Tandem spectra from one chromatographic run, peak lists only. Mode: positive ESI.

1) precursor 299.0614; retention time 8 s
299.061   100
285.028   98
91.058   37
283.050   32
73.047   28
286.028   27
268.997   25
227.041   22
57.071   21
290.273   17
290.313   17
159.117   15
284.027   14
208.046   14
93.054   13

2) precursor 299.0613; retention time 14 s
285.030   100
299.062   64
73.048   48
268.996   43
57.071   32
227.040   22
95.086   19
91.058   18

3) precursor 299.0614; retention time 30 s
285.029   100
216.936   86
299.062   52
73.047   26
57.071   22
268.999   20
283.054   16
91.058   15
225.041   13
265.014   12
267.018   12
145.101   11

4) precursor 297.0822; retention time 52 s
238.086   100
282.076   95
212.107   31
210.055   20
256.097   18
210.091   12
283.030   8
266.998   4
73.047   3

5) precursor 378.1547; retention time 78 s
228.102   100
188.107   18
229.105   15
288.122   9
74.097   8
218.093   8
189.113   7
218.068   6
228.127   5
302.137   5

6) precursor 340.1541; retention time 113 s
58.066   100
340.154   30
74.097   15
205.101   11
221.058   6
91.057   5
306.149   5
249.053   5
277.085   5
207.079   5
73.047   5
223.074   5
59.069   3

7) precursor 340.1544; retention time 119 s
58.066   100
74.097   28
91.058   11
73.047   11
224.252   6
156.012   4
187.996   4
218.869   3
310.331   3
322.650   3

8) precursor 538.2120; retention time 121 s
538.211   100
279.150   38
280.155   14
261.138   14
216.113   8
224.273   6
448.178   5
251.155   5
106.952   5
468.126   5
412.171   4
50.028   4

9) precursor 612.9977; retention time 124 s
328.984   100
330.979   27
303.337   19
329.985   10
91.058   8
73.047   7
299.061   7
142.968   6
581.037   6
395.323   5

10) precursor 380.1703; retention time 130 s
206.118   100
219.065   28
191.094   19
74.097   16
207.121   16
292.117   12
219.802   10
222.112   9
154.086   8
176.106   8
338.160   7
191.034   7
126.091   7
204.102   6
223.060   6
234.112   5
163.039   5
138.091   5

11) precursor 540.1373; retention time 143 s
270.113   100
198.091   19
74.097   16
271.116   15
214.087   13
303.331   11
270.082   10
119.961   6
532.831   6
91.022   6

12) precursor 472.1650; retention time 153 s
472.165   100
253.133   23
225.138   23
444.168   22
254.141   21
286.131   20
74.097   20
226.145   18
224.263   13
269.129   12
162.091   12
241.133   10
89.060   7
147.004   7
255.144   6

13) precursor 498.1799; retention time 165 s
498.180   100
312.146   20
466.153   19
467.159   15
280.156   13
224.267   9
280.124   7
446.405   5
303.323   5
403.858   5
207.935   5

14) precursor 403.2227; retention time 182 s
284.091   100
74.097   19
285.095   18
302.102   15
218.850   5
218.875   4
303.106   3

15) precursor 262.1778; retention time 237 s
262.178   100
95.086   7
121.101   5
95.050   5
74.097   5
57.071   5
122.019   5
109.101   5
83.086   4
83.901   4

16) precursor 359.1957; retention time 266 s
268.097   100
269.099   20
286.107   12

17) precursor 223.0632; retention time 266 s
113.964   100
131.974   40
200.035   25
72.938   19
191.030   8
160.005   7
212.107   6
111.969   6
154.990   5
90.948   5
214.051   4
111.984   4

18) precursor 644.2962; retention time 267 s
268.097   100
333.112   20
269.100   18
286.107   8
314.139   8
319.096   7
489.679   5
305.081   4

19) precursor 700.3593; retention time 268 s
268.097   100
269.100   20
314.138   15
286.107   11
315.141   3

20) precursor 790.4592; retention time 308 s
693.476   100
694.480   46
695.482   10
74.097   6
77.050   4

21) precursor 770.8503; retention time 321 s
226.951   100
158.964   67
90.977   66
217.863   27
74.097   11
362.927   10
226.928   7
303.327   6
619.438   6
227.955   6
129.988   5
754.934   4
415.321   4
71.082   4
73.078   4
459.445   3
91.900   3
84.024   3

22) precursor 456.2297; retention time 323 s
74.097   100
187.148   27
217.056   21
383.257   19
275.110   14
57.071   8
129.988   8
80.948   5
173.132   5
188.152   5
384.261   4
303.322   4
75.100   3

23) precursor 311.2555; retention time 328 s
268.097   100
286.107   13
311.255   13
74.097   5

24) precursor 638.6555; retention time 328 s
282.278   100
310.309   97
74.097   67
281.295   28
299.305   25
327.337   25
309.326   23
311.318   21
283.283   13
565.566   12
57.071   11
283.259   6
300.309   6
566.565   5
328.339   5
90.977   4
75.100   3

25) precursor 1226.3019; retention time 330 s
1226.301   100
91.058   4
285.009   3
287.008   3
167.055   2
357.068   2
303.336   2
355.072   2
356.070   2
361.026   2
306.813   2
301.060   2
286.009   2
299.063   2
225.043   1
556.061   1
90.977   1
1212.267   1

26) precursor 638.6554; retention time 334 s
282.278   100
310.309   98
74.097   70
309.326   28
281.295   27
299.305   24
311.315   23
327.337   22
283.285   20
565.567   10
57.071   10
300.308   5
218.169   4
328.344   4
566.566   4

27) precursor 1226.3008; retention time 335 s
1226.301   100
217.059   7
285.010   2
357.069   2
287.006   1
167.055   1
303.322   1
91.058   1
300.064   1
361.028   1
306.812   1
301.060   1
356.072   1
616.025   1
335.201   1
1212.278   1
531.786   1
227.040   1

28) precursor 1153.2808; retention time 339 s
1153.280   100
217.812   7
128.138   4
217.837   4
303.332   3
314.156   2
654.326   2
1087.360   2
721.942   2
253.954   2

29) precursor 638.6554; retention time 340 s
282.278   100
310.309   94
74.097   67
281.295   26
309.326   23
311.315   22
327.337   20
283.284   20
299.306   18
57.071   9
565.568   8
218.082   8
300.308   4
328.338   4

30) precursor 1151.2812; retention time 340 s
1151.281   100
216.978   20
128.028   6
128.139   5
303.335   5
127.917   5
91.058   3
356.070   3
285.010   3
361.029   3
993.470   3
301.061   2
160.980   2

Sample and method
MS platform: Q Exactive HF
Preparation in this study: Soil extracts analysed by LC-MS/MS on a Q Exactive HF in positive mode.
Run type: pooled QC
Study: Tuebingen Forest Soil Meta-Metabolome
MassIVE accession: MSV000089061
